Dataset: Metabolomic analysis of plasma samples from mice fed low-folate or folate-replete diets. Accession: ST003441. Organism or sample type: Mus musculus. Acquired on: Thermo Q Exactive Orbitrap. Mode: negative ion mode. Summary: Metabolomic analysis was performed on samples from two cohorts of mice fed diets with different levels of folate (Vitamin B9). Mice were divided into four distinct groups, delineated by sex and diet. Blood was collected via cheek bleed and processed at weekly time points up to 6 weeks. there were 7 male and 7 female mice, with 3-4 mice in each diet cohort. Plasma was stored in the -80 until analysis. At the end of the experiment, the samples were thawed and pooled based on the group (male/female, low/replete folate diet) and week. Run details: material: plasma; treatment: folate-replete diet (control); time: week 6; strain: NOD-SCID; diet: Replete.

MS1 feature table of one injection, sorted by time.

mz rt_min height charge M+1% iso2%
116.935 13.67 5.2e4 - - -
143.108 13.71 2.9e5 - - -
319.064 13.81 7.9e4 - - -
321.201 13.81 5.1e4 - - -
144.111 13.81 3.7e4 - - -
357.028 13.81 3.6e4 - - -
143.108 13.87 3.1e5 - - -
131.083 13.89 2.7e5 - - -
125.900 13.89 3.6e4 - - -
228.932 13.91 5.8e4 - - -
341.193 14.01 1.5e5 1 13 -
125.900 14.01 3.6e4 - - -
381.204 14.03 3.5e4 - - -
253.077 14.05 5.5e4 - - -
362.149 14.05 4.8e4 - - -
271.082 14.07 4.3e4 - - -
115.077 14.09 2.5e5 - - -
173.113 14.09 4.7e4 - - -
173.111 14.09 3.5e4 - - -
211.061 14.11 7.6e4 - - -
401.189 14.11 4.9e4 - - -
413.163 14.11 4.4e4 - - -
385.174 14.11 4.1e4 - - -
125.900 14.11 3.6e4 - - -
521.328 14.13 1.5e5 1 23 -
347.217 14.13 1.3e5 1 16 -
293.064 14.13 1.3e5 - - -
531.337 14.13 7.4e4 - - -
213.085 14.13 6.7e4 - - -
355.056 14.13 3.7e4 - - -
194.034 14.13 3.4e4 - - -
138.094 14.15 3.8e5 - - -
156.078 14.15 2.7e5 1 7 -
235.079 14.15 2.2e5 - - -
391.181 14.15 1.3e5 1 19 -
384.193 14.15 1.2e5 - - -
182.110 14.15 7.6e4 - - -
565.295 14.15 6.6e4 1 30 -
315.046 14.15 3.9e4 - - -
165.089 14.15 3.5e4 - - -
379.207 14.17 2.6e5 - - -
174.102 14.17 1.1e5 - - -
173.098 14.17 5.4e4 - - -
357.225 14.17 5.3e4 - - -
173.097 14.17 5.3e4 - - -
279.069 14.17 5.0e4 - - -
187.071 14.19 7.4e4 - - -
455.016 14.19 3.3e4 - - -
205.095 14.21 1.6e5 - - -
229.062 14.21 5.1e4 - - -
123.947 14.21 3.3e4 - - -
143.108 14.27 3.3e5 - - -
301.051 14.27 1.1e5 - - -
245.088 14.27 4.8e4 - - -
173.099 14.27 3.7e4 - - -
128.036 14.41 1.1e5 - - -
114.936 14.43 6.5e4 - - -
887.313 14.51 9.5e4 2 72 -
125.900 14.57 3.4e4 - - -
143.108 14.65 2.9e5 - - -
125.900 14.65 3.5e4 - - -
632.176 14.69 6.0e4 1 39 -
125.900 14.71 4.0e4 - - -
114.936 14.75 6.2e4 - - -
143.108 14.77 3.1e5 - - -
115.077 14.77 2.3e5 - - -
125.900 14.83 4.5e4 - - -
114.936 14.85 5.5e4 - - -
282.253 14.91 3.3e4 - - -
298.914 14.93 1.1e5 - - -
276.932 14.97 9.5e4 - - -
116.929 15.04 3.0e5 - - -
195.906 15.04 5.8e4 - - -
139.007 15.06 7.1e4 - - -
125.900 15.10 4.9e4 - - -
234.933 15.10 3.9e4 - - -
78.959 15.14 4.4e4 - - -
117.929 15.16 3.7e4 - - -
196.929 15.16 3.3e4 - - -
398.874 15.16 3.3e4 - - -
74.994 15.20 4.8e4 - - -
78.959 15.24 4.5e4 - - -
143.108 15.28 3.0e5 - - -
134.920 15.28 6.2e4 - - -
114.933 15.30 1.1e5 - - -
198.955 15.36 1.6e5 - - -
125.900 15.36 4.5e4 - - -
358.881 15.40 7.7e4 - - -
114.936 15.40 5.4e4 - - -
143.108 15.42 3.0e5 - - -
134.961 15.44 5.3e4 - - -
259.921 15.46 3.8e4 - - -
809.261 15.48 1.6e5 1 41 -
539.169 15.52 4.2e4 3 78 -
809.763 15.54 1.2e5 1 25 -
280.904 15.56 7.1e4 - - -
337.899 15.62 4.2e4 - - -
336.899 15.70 1.6e5 - - -
143.108 15.72 3.0e5 - - -
78.959 15.72 5.6e4 - - -
118.942 15.72 4.3e4 - - -
123.902 15.74 2.1e5 - - -
406.904 15.76 2.1e5 1 21 -
234.914 15.76 3.3e4 - - -
260.874 15.78 2.4e5 - - -
158.926 15.78 8.6e4 - - -
254.982 15.78 7.9e4 - - -
114.936 15.78 4.9e4 - - -
282.856 15.80 1.1e5 - - -
272.884 15.80 6.2e4 - - -
484.881 15.82 5.2e4 - - -
318.859 15.84 1.6e5 - - -
208.935 15.84 6.5e4 - - -
78.959 15.84 5.6e4 - - -
396.866 15.84 3.8e4 - - -
362.823 15.84 3.7e4 - - -
194.906 15.86 3.6e5 - - -
143.108 15.86 3.1e5 - - -
340.841 15.86 5.2e4 - - -
335.903 15.88 4.8e4 - - -
370.870 15.88 4.0e4 - - -
380.864 15.88 3.9e4 - - -
210.932 15.94 3.4e4 - - -
80.965 15.98 2.3e5 - - -
114.936 15.98 5.3e4 - - -
292.892 16.02 2.0e5 - - -
143.108 16.06 2.8e5 - - -
293.892 16.10 4.4e4 - - -
139.007 16.17 1.5e5 - - -
78.959 16.19 4.5e4 - - -
281.249 16.27 1.7e5 1 19 -
114.936 16.27 4.3e4 - - -
143.108 16.31 2.9e5 - - -
78.959 16.31 4.2e4 - - -
94.993 16.33 1.5e5 - - -
234.922 16.33 6.7e4 - - -
140.966 16.33 6.0e4 - - -
220.937 16.35 7.9e4 - - -
123.902 16.39 2.3e5 - - -
233.925 16.41 1.0e5 - - -
125.900 16.41 9.9e4 - - -
173.958 16.43 2.7e5 - - -
328.926 16.43 1.7e5 1 18 -
155.947 16.43 1.4e5 - - -
194.940 16.43 1.2e5 - - -
310.903 16.43 1.2e5 - - -
392.865 16.43 6.3e4 - - -
143.108 16.45 3.0e5 - - -
114.936 16.47 4.2e4 - - -
90.972 16.57 1.0e5 - - -
96.978 16.59 1.6e5 - - -
114.936 16.61 4.6e4 - - -
143.108 16.67 3.0e5 - - -
206.047 16.67 7.3e4 - - -
156.955 16.69 7.2e4 - - -
174.963 16.73 4.5e4 - - -
250.948 16.77 1.2e5 - - -
114.936 16.81 4.5e4 - - -
143.108 16.83 2.9e5 - - -
170.997 16.85 1.4e5 - - -
123.902 16.89 2.2e5 - - -
174.955 16.89 1.8e5 - - -
156.944 16.91 1.3e5 - - -
125.900 16.93 7.8e4 - - -
314.887 16.95 1.2e5 - - -
320.897 16.95 8.3e4 - - -
414.847 16.99 5.2e4 - - -
143.108 17.03 2.8e5 - - -
436.829 17.03 3.6e4 - - -
122.968 17.05 1.7e5 - - -
172.971 17.07 7.1e4 - - -
143.108 17.15 2.7e5 - - -
180.959 17.19 1.1e5 - - -
114.936 17.23 4.8e4 - - -
254.920 17.25 8.0e4 - - -
336.869 17.27 5.1e4 - - -
360.889 17.29 4.3e4 - - -
125.900 17.31 8.1e4 - - -
116.960 17.31 4.6e4 - - -
94.993 17.33 1.8e5 - - -
194.953 17.33 3.7e4 - - -
114.936 17.35 4.3e4 - - -
222.916 17.40 9.6e4 - - -
138.942 17.40 3.6e4 - - -
260.929 17.40 3.3e4 - - -
94.993 17.42 1.7e5 - - -
354.880 17.44 5.2e4 - - -
178.935 17.46 4.4e4 - - -
246.930 17.48 9.3e4 1 14 -
262.909 17.48 5.8e4 - - -
140.979 17.50 1.7e5 - - -
114.936 17.50 4.7e4 - - -
204.914 17.54 1.5e5 - - -
122.968 17.56 3.1e5 - - -
244.906 17.56 1.4e5 - - -
169.099 17.56 1.1e5 - - -
376.862 17.56 6.3e4 - - -
224.916 17.56 4.9e4 - - -
328.880 17.56 4.7e4 - - -
310.878 17.58 1.2e5 - - -
